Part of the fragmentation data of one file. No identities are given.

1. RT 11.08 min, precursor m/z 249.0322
• 154.990 : 55
• 173.001 : 6
• 249.032 : 999
